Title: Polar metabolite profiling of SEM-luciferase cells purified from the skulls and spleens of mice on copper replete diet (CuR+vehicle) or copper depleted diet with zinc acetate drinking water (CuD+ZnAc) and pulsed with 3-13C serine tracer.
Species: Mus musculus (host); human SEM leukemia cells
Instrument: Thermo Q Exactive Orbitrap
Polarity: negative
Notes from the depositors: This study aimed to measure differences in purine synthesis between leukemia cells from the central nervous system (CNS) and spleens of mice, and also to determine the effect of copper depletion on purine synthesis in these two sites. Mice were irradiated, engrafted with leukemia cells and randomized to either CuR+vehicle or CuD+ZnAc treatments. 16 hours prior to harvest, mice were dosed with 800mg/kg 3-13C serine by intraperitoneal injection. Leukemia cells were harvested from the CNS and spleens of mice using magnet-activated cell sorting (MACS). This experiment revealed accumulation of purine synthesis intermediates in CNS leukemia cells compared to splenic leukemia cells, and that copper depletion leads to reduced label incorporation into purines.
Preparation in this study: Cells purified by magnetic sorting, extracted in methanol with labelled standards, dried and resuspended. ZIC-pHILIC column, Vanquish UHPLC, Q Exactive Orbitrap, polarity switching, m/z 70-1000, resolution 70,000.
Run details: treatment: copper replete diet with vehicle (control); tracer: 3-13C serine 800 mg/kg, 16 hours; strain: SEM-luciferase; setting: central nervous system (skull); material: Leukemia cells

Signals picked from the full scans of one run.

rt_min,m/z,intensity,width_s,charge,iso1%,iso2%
4.36,260.970,6.4e6,15,-,-,-
4.38,205.987,4.0e7,102,-,-,-
4.38,394.994,2.4e7,85,-,-,-
4.38,257.994,1.3e7,16,-,-,-
4.40,139.990,3.6e7,29,-,-,-
4.40,138.989,5.3e6,16,-,-,-
4.44,110.991,1.2e8,26,-,-,-
4.44,122.991,6.4e7,49,-,-,-
4.44,130.088,1.0e7,6,-,-,-
4.46,275.014,1.3e7,105,-,-,-
4.48,228.013,2.8e7,31,1,14,-
4.48,89.025,2.1e7,5,-,-,-
4.48,269.040,9.8e6,35,1,18,-
4.48,272.003,9.3e6,32,-,-,-
4.55,89.025,2.7e7,5,-,-,-
4.55,311.170,6.2e6,40,-,-,-
4.55,325.185,5.8e6,60,-,-,-
4.59,130.088,2.5e7,24,-,-,-
4.59,181.992,7.1e6,46,-,-,-
4.61,178.993,1.8e7,44,1,12,8
4.67,110.991,6.3e7,15,-,-,-
4.67,147.030,6.2e6,18,-,-,-
4.71,908.023,1.1e7,17,1,34,-
4.72,137.105,6.2e6,18,-,-,-
4.76,812.925,5.7e6,101,-,-,-
4.78,426.939,2.0e7,52,-,-,-
4.82,169.992,7.4e7,31,-,-,-
4.90,110.991,3.9e7,28,-,-,-
4.95,203.083,1.6e7,22,-,-,-
4.95,148.044,1.1e7,23,1,7,-
5.15,139.990,9.3e6,9,-,-,-
5.20,130.088,6.3e6,39,-,-,-
5.22,758.972,9.8e6,75,-,-,-
5.24,89.025,3.9e7,55,-,-,-
5.26,177.041,8.5e6,16,-,-,-
5.32,129.020,1.1e7,13,-,-,-
5.36,110.991,1.9e7,12,-,-,-
5.39,142.999,1.2e7,7,-,-,-
5.41,129.020,2.0e7,6,-,-,-
5.43,99.009,8.2e6,10,-,-,-
5.49,87.885,7.4e6,12,-,-,-
5.51,129.020,2.3e7,6,-,-,-
5.51,112.988,8.1e6,12,-,-,-
5.51,111.009,7.6e6,33,-,-,-
5.53,173.010,2.1e7,13,1,7,-
5.53,233.031,1.1e7,43,1,13,-
5.55,99.009,8.8e6,14,-,-,-
5.57,129.020,2.1e7,10,-,-,-
5.59,142.999,1.8e7,18,1,6,-
5.68,116.072,2.5e7,6,-,-,-
5.78,142.999,1.2e7,12,-,-,-
5.80,116.072,4.6e7,23,-,-,-
5.80,362.994,1.7e7,91,-,-,-
5.80,289.038,5.7e6,25,1,10,-
5.80,409.045,5.4e6,23,1,16,-
5.99,114.056,8.5e7,24,-,-,-
6.03,520.965,1.3e7,10,1,21,14
6.05,115.060,5.0e6,22,-,-,-
6.08,586.995,8.4e6,53,1,26,-
6.10,128.036,8.8e6,16,1,6,-
6.12,364.992,1.6e8,11,1,16,8
6.12,173.010,3.2e7,14,1,7,1
6.12,146.046,1.9e7,13,1,13,-
6.12,391.034,1.4e7,13,1,14,3
6.12,124.992,1.3e7,11,1,4,-
6.12,75.009,1.1e7,13,-,-,-
6.12,189.041,7.9e6,11,1,9,-
6.12,119.035,6.6e6,15,1,4,-
6.12,321.002,6.4e6,9,1,18,9
6.14,274.001,2.3e7,7,1,12,10
6.14,123.999,6.5e6,10,1,7,9
6.14,101.025,6.3e6,10,-,-,-
6.14,230.011,5.7e6,8,1,16,9
6.16,152.996,1.5e7,10,-,-,-
6.18,191.020,4.6e7,23,1,6,1
6.18,333.020,1.4e7,10,1,14,6
6.18,303.037,9.9e6,16,-,-,-
6.18,181.992,9.2e6,26,1,7,5
6.18,383.049,7.1e6,38,1,11,-
6.18,99.009,6.8e6,20,1,7,-
6.18,289.030,6.8e6,9,1,14,-
6.18,138.002,5.4e6,25,-,-,-
6.18,265.057,4.9e6,10,1,8,-
6.20,129.020,4.2e7,47,1,6,-
6.20,242.029,6.5e6,9,1,15,-
6.22,461.076,8.2e6,21,1,21,-
6.22,142.999,7.0e6,8,-,-,-
6.24,261.062,1.4e8,18,1,11,2
6.26,305.033,6.8e6,14,1,10,-
6.28,180.067,8.0e7,15,1,10,-
6.28,105.020,5.2e7,13,1,3,1
6.28,171.030,2.5e7,20,1,8,-
6.28,190.094,8.7e6,13,-,-,-
6.28,219.032,7.4e6,10,1,7,-
6.30,375.076,6.4e6,11,1,14,-
6.33,99.009,5.1e6,10,-,-,-
6.35,94.981,8.5e6,14,-,-,-
6.37,323.063,1.3e7,21,1,13,-
6.43,259.047,7.6e6,32,-,-,-
6.49,135.030,7.7e6,23,-,-,-
6.52,130.015,1.1e7,13,-,-,-
6.60,130.015,1.2e7,5,-,-,-
6.62,190.036,1.7e7,67,-,-,-
6.62,311.170,7.5e6,71,-,-,-
6.62,145.015,5.3e6,80,-,-,-
6.64,287.053,1.3e7,14,1,13,3
6.66,130.015,1.1e7,10,1,5,-
6.68,102.056,6.7e6,6,-,-,-
6.75,167.022,3.6e7,10,1,8,1
6.75,325.186,8.6e6,74,-,-,-
6.79,363.039,9.4e6,34,1,12,-
6.79,145.015,6.1e6,8,-,-,-
6.81,195.052,1.1e7,28,1,7,-
6.83,289.996,3.5e7,34,-,-,-
6.83,102.056,1.5e7,14,1,4,-
6.83,94.981,1.2e7,28,-,-,-
6.91,306.053,1.7e7,25,-,-,-
6.91,278.057,1.3e7,32,-,-,-
6.91,309.064,1.2e7,32,1,12,-
6.91,337.060,1.1e7,28,1,11,-
6.91,288.999,5.1e6,33,-,-,-
6.93,135.030,2.3e8,34,1,4,-
6.93,163.025,1.2e8,34,1,6,1
6.93,197.987,9.9e7,67,1,7,4
6.93,245.044,9.6e7,31,1,7,-
6.93,307.049,7.6e7,25,1,11,2
6.93,335.044,6.3e7,23,1,11,2
6.93,316.992,4.8e7,18,1,11,8
6.93,165.041,4.3e7,22,1,6,-
6.93,173.010,3.3e7,71,-,-,-
6.93,103.004,3.0e7,25,-,-,-
6.93,211.002,1.7e7,18,-,-,-
6.93,334.048,1.4e7,23,-,-,-
6.93,130.015,9.2e6,6,-,-,-
6.93,106.996,9.1e6,29,-,-,-
6.93,320.999,7.7e6,20,1,9,11
6.93,138.986,6.6e6,18,-,-,-
6.98,279.054,5.4e7,32,1,9,-
6.98,94.981,1.2e7,20,-,-,-
7.00,129.020,2.0e7,20,-,-,-
7.06,175.025,3.0e7,8,-,-,-
7.14,142.999,7.6e6,7,-,-,-
7.14,181.072,5.8e6,15,1,7,-
7.18,115.004,5.8e6,7,-,-,-
7.21,157.037,6.0e6,18,-,-,-
7.25,94.981,5.8e6,5,-,-,-
7.29,142.999,2.3e7,9,-,-,-
7.29,281.052,5.4e6,14,1,12,-
7.31,165.041,3.4e7,21,-,-,-
7.31,129.020,1.8e7,5,-,-,-
7.31,309.047,8.8e6,15,1,14,4
7.37,319.049,5.4e6,20,-,-,-
7.41,129.020,1.9e7,18,-,-,-
7.41,87.009,1.2e7,10,-,-,-
7.42,321.051,1.5e7,11,1,13,-
7.42,96.970,1.5e7,26,-,-,-
7.44,145.008,9.2e6,11,-,-,-
7.44,179.057,5.2e6,10,-,-,-
7.54,118.051,2.5e7,7,-,-,-
7.56,145.009,1.4e7,14,-,-,-
7.56,145.061,5.0e6,15,-,-,-
7.60,145.015,2.4e9,21,1,6,1
7.60,115.004,6.8e7,26,1,5,1
7.60,180.991,3.4e7,17,1,6,33
7.60,291.037,1.7e7,10,1,11,-
7.60,87.009,1.6e7,17,1,4,-
7.60,161.010,1.1e7,30,1,7,-
7.60,71.014,6.0e6,14,-,-,-
7.60,175.017,5.1e6,27,-,-,-
7.62,135.030,2.5e7,8,-,-,-
7.62,308.100,8.2e6,14,1,16,-
7.62,337.043,5.8e6,34,1,13,-
7.63,214.997,1.5e7,25,1,8,33
7.63,145.019,1.2e7,22,-,-,-
7.65,105.020,4.8e6,55,-,-,-
7.67,129.020,2.5e7,6,-,-,-
7.69,99.009,1.0e7,27,-,-,-
7.69,231.052,7.8e6,11,1,8,-
7.69,323.063,7.0e6,23,1,11,-
7.69,130.062,6.4e6,16,-,-,-
7.71,118.051,8.0e7,14,1,5,1
7.71,142.999,6.6e7,26,1,5,-
7.71,208.987,3.2e7,40,1,7,32
7.71,242.081,2.6e7,21,1,10,-
7.71,111.009,6.9e6,47,1,8,-
7.73,292.073,2.9e7,21,1,10,35
7.73,154.063,8.9e6,24,-,-,-
7.75,226.997,1.3e8,36,1,7,33
7.75,129.020,2.6e7,9,-,-,-
7.75,99.009,1.0e7,40,-,-,-
7.75,182.010,4.9e6,58,-,-,-
7.77,175.025,1.4e9,16,-,-,-
7.77,165.041,2.7e8,6,1,6,1
7.77,195.052,8.2e7,10,1,8,2
7.77,211.002,8.9e6,17,-,-,-
7.77,88.041,7.0e6,14,-,-,-
7.77,226.013,6.2e6,50,-,-,-
7.77,365.055,6.0e6,19,-,-,-
7.79,349.060,8.1e6,17,-,-,-
7.81,339.075,2.9e7,10,1,11,37
7.81,369.086,8.1e6,9,1,15,70
7.81,338.079,7.3e6,9,-,-,-
7.83,139.985,1.2e7,16,-,-,-
7.83,98.967,7.4e6,13,-,-,-
7.84,664.122,7.9e6,15,-,-,-
7.86,331.073,1.8e8,26,1,14,4
7.86,272.090,1.5e7,26,1,15,-
7.86,212.003,7.0e6,21,1,13,6
7.88,255.993,1.7e7,11,1,11,4
7.92,168.013,4.7e7,11,1,7,4
7.92,88.041,4.2e7,9,1,4,-
7.92,142.999,2.6e7,9,-,-,-
7.92,432.026,5.2e6,11,1,15,-
7.94,129.020,2.0e7,8,-,-,-
7.94,265.057,4.8e6,15,1,12,-
7.96,94.981,6.5e6,9,-,-,-
8.00,88.041,3.4e7,7,-,-,-
8.00,678.141,6.3e6,10,1,39,12
8.00,693.125,6.0e6,8,1,38,16
8.02,346.057,1.6e8,10,1,18,5
8.02,135.030,1.3e7,11,-,-,-
8.02,245.031,8.8e6,14,1,11,-
8.05,94.981,7.9e6,9,-,-,-
8.05,257.982,7.7e6,18,1,15,-
8.07,471.072,2.9e7,9,1,19,4
8.07,522.090,2.3e7,11,1,22,9
8.07,662.106,1.0e7,9,1,26,-
8.07,375.039,6.7e6,11,1,15,-
8.07,540.055,5.6e6,10,1,27,-
8.09,191.020,4.6e7,40,1,8,-
8.09,367.053,3.4e7,14,-,-,-
8.09,145.062,2.8e7,9,1,6,-
8.09,88.041,2.0e7,6,-,-,-
8.09,838.142,7.7e6,10,1,39,-
8.11,115.004,1.2e8,5,-,-,-
8.11,456.088,2.4e7,26,1,16,-
8.11,787.123,6.8e6,11,1,44,19
8.13,126.004,2.9e7,16,-,-,-
8.15,124.008,6.3e8,16,-,-,-
8.15,499.053,2.7e7,11,1,11,18
8.15,175.087,1.4e7,5,-,-,-
8.15,749.087,5.6e6,10,-,-,-
8.17,624.070,1.2e7,10,1,13,24
8.19,300.041,1.9e8,17,1,10,5
8.19,249.023,5.7e7,11,1,5,8
8.19,271.005,7.5e6,21,-,-,-
8.19,125.007,6.0e6,13,-,-,-
8.21,125.011,1.6e7,14,-,-,-
8.23,175.025,9.9e9,9,-,-,-
8.23,87.009,3.8e7,15,-,-,-
8.30,115.004,2.1e8,26,-,-,-
8.30,174.018,2.8e7,35,-,-,-
8.32,175.025,1.0e10,13,1,7,1
8.32,211.002,1.9e7,33,-,-,-
8.32,176.025,9.3e6,11,-,-,-
8.34,142.999,2.2e7,38,-,-,-
8.34,212.999,7.1e6,29,-,-,-
8.36,116.007,1.0e7,31,-,-,-
8.36,175.040,1.0e7,15,-,-,-
8.38,175.088,2.1e7,26,-,-,-
8.38,322.023,7.3e6,31,-,-,-
8.38,85.030,5.1e6,47,-,-,-
8.40,175.017,8.3e7,24,-,-,-
8.42,175.033,6.6e7,32,-,-,-
8.42,127.004,2.8e7,18,-,-,-
8.42,71.014,8.3e6,11,-,-,-
8.44,351.058,3.5e8,27,1,13,-
8.44,113.025,1.7e7,32,-,-,-
8.45,175.019,7.5e7,23,-,-,-
8.45,175.008,1.1e7,17,-,-,-
8.45,358.048,8.1e6,45,-,-,-
8.47,175.015,3.4e7,22,-,-,-
8.49,359.044,2.8e7,47,1,20,-
8.49,175.011,1.0e7,26,-,-,-
8.49,161.046,5.1e6,14,-,-,-
8.51,124.008,9.4e7,9,-,-,-
8.51,373.040,2.1e7,18,1,18,-
8.51,175.053,5.4e6,24,-,-,-
8.53,127.004,3.6e7,17,-,-,-
8.53,112.988,1.2e7,35,-,-,-
8.53,99.009,1.1e7,27,-,-,-
8.53,175.055,6.2e6,9,-,-,-
8.53,174.995,6.1e6,30,-,-,-
8.53,164.513,5.5e6,5,-,-,-
8.55,153.997,3.9e7,19,-,-,-
8.55,344.007,1.2e7,14,-,-,-
8.57,681.100,2.6e7,9,1,22,6
8.59,505.064,1.9e7,10,1,22,-
8.61,129.020,2.4e7,39,-,-,-
8.61,406.010,6.6e6,9,1,16,-
8.61,483.107,6.3e6,14,-,-,-
8.61,864.168,5.5e6,9,-,-,-
8.63,164.012,1.0e8,7,2,11,-
8.63,329.032,5.5e7,15,1,11,2
8.63,534.125,3.7e7,11,1,20,7
8.63,154.999,1.0e7,27,-,-,-
8.63,146.039,6.3e6,10,-,-,-
8.63,229.977,5.2e6,9,-,-,-
8.65,291.084,1.1e7,15,1,14,-
8.66,146.046,1.3e9,13,1,6,1
8.66,74.025,1.7e7,14,-,-,-
8.66,156.023,1.4e7,6,2,13,-
8.66,138.020,9.3e6,14,-,-,-
8.66,652.120,8.1e6,10,1,29,-
8.66,182.010,7.7e6,15,-,-,-
8.66,147.044,5.1e6,13,-,-,-
8.68,102.056,8.5e7,13,1,7,-
8.68,476.085,3.0e7,10,1,17,4
8.68,129.020,2.7e7,5,-,-,-
8.68,505.146,1.0e7,10,1,16,-
8.70,128.036,2.5e8,18,1,6,1
8.70,367.053,3.7e7,42,1,13,3
8.70,313.054,2.3e7,13,1,19,14
8.70,358.092,9.4e6,13,1,14,-
8.70,146.052,8.0e6,14,-,-,-
8.70,277.057,7.9e6,37,-,-,-
8.72,329.113,1.9e7,10,1,12,-
8.74,124.008,3.1e7,18,-,-,-
8.74,96.970,1.7e7,18,-,-,-
8.74,168.044,1.1e7,18,-,-,-
8.74,104.036,8.7e6,15,1,16,-
8.76,182.059,1.9e7,21,-,-,-
8.76,244.060,1.1e7,24,1,10,-
8.76,156.023,1.1e7,6,-,-,-
8.76,390.082,9.1e6,14,1,18,-
8.78,214.049,3.9e7,14,1,7,-
8.78,101.025,1.8e7,13,-,-,-
8.84,94.981,9.1e6,17,-,-,-
8.86,174.041,2.8e7,13,-,-,-
8.86,160.062,8.1e6,10,-,-,-
8.87,132.031,1.3e8,9,1,5,1
8.87,686.127,1.3e7,15,-,-,-
8.89,174.089,3.2e7,14,1,8,-
8.91,115.004,2.3e7,15,-,-,-
8.91,300.050,1.1e7,11,1,12,-
8.93,131.083,3.8e7,14,1,6,-
8.95,503.056,3.8e8,16,1,22,8
8.95,304.062,3.3e8,16,1,13,4
8.95,251.024,2.1e7,15,2,29,-
8.95,343.996,8.8e6,14,1,10,-
8.95,307.066,6.1e6,15,-,-,-
8.97,153.997,3.8e8,17,1,6,4
8.99,123.999,1.3e7,23,-,-,-
9.01,435.080,1.5e7,15,1,19,4
9.01,94.981,1.1e7,16,-,-,-
9.03,675.074,1.2e7,10,1,29,11
9.03,375.039,8.9e6,31,1,16,-
9.05,106.996,1.4e7,47,-,-,-
9.06,171.007,1.4e8,14,1,4,-
9.06,347.040,2.2e7,13,1,13,-
9.06,343.021,8.3e6,10,1,9,-
9.08,352.998,2.8e7,13,1,11,52
9.08,75.009,1.4e7,10,-,-,-
9.08,175.995,1.1e7,14,2,17,-
9.08,356.994,1.0e7,13,1,12,-
9.08,257.982,8.2e6,81,1,19,-
9.08,176.994,6.0e6,14,2,25,-
9.08,396.962,4.8e6,61,-,-,-
9.10,363.035,8.0e6,18,1,13,-
9.10,385.064,5.6e6,57,1,19,-
9.12,101.025,1.2e7,5,-,-,-
9.16,348.002,2.7e7,16,1,8,2
9.18,173.497,9.9e6,17,-,-,-
9.20,429.060,1.0e7,14,1,12,-
9.22,487.102,1.7e7,14,1,15,4
9.22,337.057,1.4e7,14,1,16,-
9.24,134.048,1.0e7,13,-,-,-
9.24,172.998,5.6e6,11,-,-,-
9.26,426.024,2.0e8,14,1,18,8
9.26,323.030,6.3e7,13,1,11,2
9.26,346.057,3.0e7,14,1,17,5
9.26,94.981,1.1e7,17,-,-,-
9.26,290.969,6.9e6,14,1,9,-
9.26,853.059,5.1e6,9,1,38,14
9.28,117.020,4.0e7,5,-,-,-
9.28,111.009,1.8e7,11,-,-,-
9.28,347.005,1.2e7,13,-,-,-
9.28,339.058,7.9e6,16,1,16,5
9.28,515.057,6.6e6,14,1,24,-
9.31,277.944,3.3e7,15,1,7,9
9.31,101.025,1.7e7,11,-,-,-
9.31,85.030,7.2e6,11,-,-,-
9.31,313.045,6.1e6,13,1,14,-
9.31,410.048,5.2e6,15,-,-,-
9.35,117.020,5.4e7,10,1,4,2
9.35,111.009,2.0e7,5,-,-,-
9.39,606.077,1.3e8,14,1,21,6
9.39,409.045,4.0e7,15,-,-,-
9.39,427.055,1.5e7,14,-,-,-
9.39,101.025,1.5e7,5,-,-,-
9.39,408.049,9.6e6,15,-,-,-
9.41,302.535,4.8e7,15,2,22,-
9.41,383.048,1.9e7,19,1,15,3
9.41,96.970,5.2e6,10,-,-,-
9.41,419.070,5.2e6,15,1,18,-
9.43,147.030,1.6e8,24,1,6,1
9.43,191.020,1.6e8,25,1,6,1
9.43,129.020,1.3e8,25,1,6,1
9.43,87.009,3.9e7,10,1,4,-
9.43,391.034,3.3e7,17,1,14,3
